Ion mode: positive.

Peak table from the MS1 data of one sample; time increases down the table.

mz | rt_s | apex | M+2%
740.640 | 1049 | 3.5e1 | -
496.456 | 1049 | 3.5e1 | -
612.604 | 1049 | 3.2e1 | -
457.303 | 1049 | 1.7e1 | -
818.666 | 1049 | 1.3e1 | -
750.661 | 1050 | 5.2e1 | -
735.641 | 1050 | 3.7e1 | -
570.444 | 1050 | 2.7e1 | -
521.455 | 1050 | 2.3e1 | -
789.722 | 1050 | 1.3e1 | -
673.594 | 1050 | 5.8e1 | -
614.527 | 1050 | 4.8e1 | -
561.475 | 1050 | 4.2e1 | -
532.449 | 1050 | 3.2e1 | -
723.593 | 1050 | 2.7e1 | -
788.687 | 1050 | 2.6e1 | -
492.423 | 1050 | 2.1e1 | -
841.726 | 1050 | 1.8e1 | -
102.099 | 1050 | 1.7e1 | -
700.600 | 1051 | 5.2e1 | -
597.572 | 1051 | 4.4e1 | -
555.521 | 1051 | 4.1e1 | -
699.601 | 1051 | 3.6e1 | -
774.696 | 1051 | 3.3e1 | -
802.724 | 1051 | 2.9e1 | -
482.442 | 1051 | 2.2e1 | -
359.214 | 1051 | 1.4e1 | -
712.618 | 1051 | 3.9e1 | -
711.620 | 1051 | 3.8e1 | -
509.449 | 1051 | 3.0e1 | -
752.662 | 1051 | 2.8e1 | -
528.525 | 1051 | 2.6e1 | -
301.151 | 1051 | 9.1e0 | -
560.474 | 1052 | 5.2e1 | -
567.522 | 1052 | 4.4e1 | -
671.562 | 1052 | 3.7e1 | -
557.459 | 1052 | 2.1e1 | -
470.444 | 1052 | 1.6e1 | -
625.591 | 1052 | 4.4e1 | -
338.331 | 1052 | 4.1e1 | -
546.465 | 1052 | 3.9e1 | -
229.138 | 1052 | 3.2e1 | -
673.836 | 1052 | 2.3e1 | -
741.815 | 1052 | 2.1e1 | -
903.679 | 1052 | 1.2e1 | -
706.654 | 1053 | 5.6e1 | -
629.537 | 1053 | 4.5e1 | -
534.470 | 1053 | 4.4e1 | -
684.590 | 1053 | 4.4e1 | -
508.459 | 1053 | 3.4e1 | -
726.616 | 1053 | 3.2e1 | -
584.568 | 1053 | 2.9e1 | -
482.433 | 1053 | 2.1e1 | -
605.869 | 1053 | 2.1e1 | -
702.622 | 1053 | 5.0e1 | -
583.557 | 1053 | 4.4e1 | -
523.472 | 1053 | 2.9e1 | -
490.409 | 1053 | 1.5e1 | -
675.597 | 1054 | 5.3e1 | -
273.165 | 1054 | 4.5e1 | -
559.457 | 1054 | 4.0e1 | -
498.468 | 1054 | 3.2e1 | -
520.452 | 1054 | 3.1e1 | -
586.501 | 1054 | 4.6e1 | -
182.189 | 1054 | 4.3e1 | -
541.505 | 1054 | 2.9e1 | -
215.120 | 1054 | 2.6e1 | -
505.430 | 1054 | 1.8e1 | -
456.441 | 1054 | 1.1e1 | -
573.472 | 1055 | 3.9e1 | -
631.554 | 1055 | 4.8e1 | -
129.992 | 1056 | 5.2e1 | -
718.637 | 1056 | 4.7e1 | -
102.131 | 1056 | 4.1e1 | -
535.465 | 1056 | 2.6e1 | -
468.427 | 1056 | 1.8e1 | -
105.961 | 1056 | 5.6e1 | -
661.576 | 1056 | 4.9e1 | -
577.508 | 1056 | 4.9e1 | -
326.866 | 1056 | 2.9e1 | -
145.991 | 1056 | 1.9e1 | -
462.819 | 1056 | 1.9e1 | -
186.149 | 1057 | 4.8e1 | -
653.623 | 1057 | 3.5e1 | -
421.316 | 1057 | 1.8e1 | -
635.586 | 1057 | 4.4e1 | -
722.870 | 1057 | 2.5e1 | -
773.770 | 1057 | 2.1e1 | -
530.814 | 1058 | 3.9e1 | -
413.247 | 1058 | 3.5e1 | -
563.485 | 1058 | 3.5e1 | -
784.655 | 1058 | 2.4e1 | -
728.621 | 1058 | 3.5e1 | -
598.593 | 1058 | 2.7e1 | -
1113.673 | 1058 | 1.8e1 | -
542.521 | 1059 | 2.4e1 | -
613.506 | 1059 | 3.9e1 | -
764.685 | 1059 | 3.3e1 | -
525.478 | 1059 | 2.4e1 | -
656.560 | 1060 | 4.8e1 | -
401.915 | 1060 | 4.6e1 | -
1022.583 | 1060 | 4.2e1 | -
657.567 | 1060 | 3.8e1 | -
526.492 | 1060 | 3.6e1 | -
1346.568 | 1060 | 2.8e1 | -
742.640 | 1060 | 2.6e1 | -
902.640 | 1060 | 1.9e1 | -
945.752 | 1060 | 5.7e1 | -
537.481 | 1060 | 3.5e1 | -
581.546 | 1060 | 3.5e1 | -
294.933 | 1060 | 2.1e1 | -
699.588 | 1061 | 3.4e1 | -
703.830 | 1061 | 3.1e1 | -
628.525 | 1061 | 5.4e1 | -
1246.652 | 1061 | 5.1e1 | -
728.640 | 1061 | 4.9e1 | -
563.477 | 1061 | 4.0e1 | -
666.780 | 1061 | 4.0e1 | -
1149.713 | 1061 | 2.7e1 | -
938.693 | 1062 | 5.4e1 | -
607.557 | 1062 | 5.4e1 | -
536.473 | 1062 | 5.3e1 | -
698.597 | 1062 | 4.9e1 | -
1210.617 | 1062 | 3.7e1 | -
823.479 | 1062 | 2.8e1 | -
903.659 | 1062 | 2.3e1 | -
605.531 | 1062 | 5.7e1 | -
870.713 | 1062 | 5.6e1 | -
1178.674 | 1062 | 5.6e1 | -
615.513 | 1062 | 5.3e1 | -
565.504 | 1062 | 5.2e1 | -
683.581 | 1062 | 5.0e1 | -
758.666 | 1062 | 4.3e1 | -
685.581 | 1062 | 4.2e1 | -
1142.629 | 1062 | 4.2e1 | -
548.477 | 1062 | 4.1e1 | -
597.564 | 1062 | 3.6e1 | -
520.458 | 1062 | 1.8e1 | -
1482.574 | 1062 | 1.8e1 | -
607.551 | 1063 | 5.8e1 | -
537.876 | 1063 | 4.9e1 | -
609.423 | 1063 | 4.6e1 | -
673.601 | 1063 | 4.1e1 | -
530.815 | 1063 | 3.4e1 | -
1012.707 | 1063 | 1.9e1 | -
722.620 | 1063 | 5.5e1 | -
647.564 | 1063 | 5.3e1 | -
1081.717 | 1063 | 4.6e1 | -
1074.645 | 1063 | 4.1e1 | -
273.158 | 1063 | 3.7e1 | -
413.252 | 1063 | 3.5e1 | -
762.663 | 1063 | 3.0e1 | -
1217.677 | 1063 | 2.6e1 | -
670.564 | 1064 | 5.1e1 | -
591.525 | 1064 | 4.6e1 | -
1013.758 | 1064 | 3.8e1 | -
1518.569 | 1064 | 2.3e1 | -
579.526 | 1064 | 5.7e1 | -
401.923 | 1064 | 4.3e1 | -
742.651 | 1064 | 3.7e1 | -
834.658 | 1064 | 3.0e1 | -
597.456 | 1064 | 2.5e1 | -
871.699 | 1064 | 1.9e1 | -
577.506 | 1065 | 5.0e1 | -
681.596 | 1065 | 4.6e1 | -
326.866 | 1065 | 3.1e1 | -
909.701 | 1065 | 2.9e1 | -
954.685 | 1065 | 1.5e1 | -
629.525 | 1065 | 5.4e1 | -
732.657 | 1065 | 4.8e1 | -
657.560 | 1065 | 4.8e1 | -
714.631 | 1065 | 4.4e1 | -
748.675 | 1065 | 3.4e1 | -
813.641 | 1065 | 2.7e1 | -
622.412 | 1065 | 2.6e1 | -
571.449 | 1065 | 2.5e1 | -
531.435 | 1065 | 2.5e1 | -
643.542 | 1066 | 5.0e1 | -
526.503 | 1066 | 3.9e1 | -
586.494 | 1066 | 3.9e1 | -
737.634 | 1066 | 3.8e1 | -
1006.662 | 1066 | 3.4e1 | -
508.449 | 1066 | 3.0e1 | -
545.437 | 1066 | 2.7e1 | -
446.870 | 1066 | 2.3e1 | -
605.864 | 1066 | 5.8e1 | -
536.483 | 1066 | 5.5e1 | -
651.609 | 1066 | 5.1e1 | -
642.552 | 1066 | 4.5e1 | -
599.477 | 1066 | 3.5e1 | -
539.502 | 1066 | 3.3e1 | -
520.449 | 1066 | 3.1e1 | -
559.463 | 1066 | 3.0e1 | -
492.426 | 1066 | 1.7e1 | -
589.508 | 1067 | 5.5e1 | -
553.501 | 1067 | 5.0e1 | -
698.608 | 1067 | 5.0e1 | -
574.498 | 1067 | 4.6e1 | -
600.501 | 1067 | 4.5e1 | -
601.501 | 1067 | 4.3e1 | -
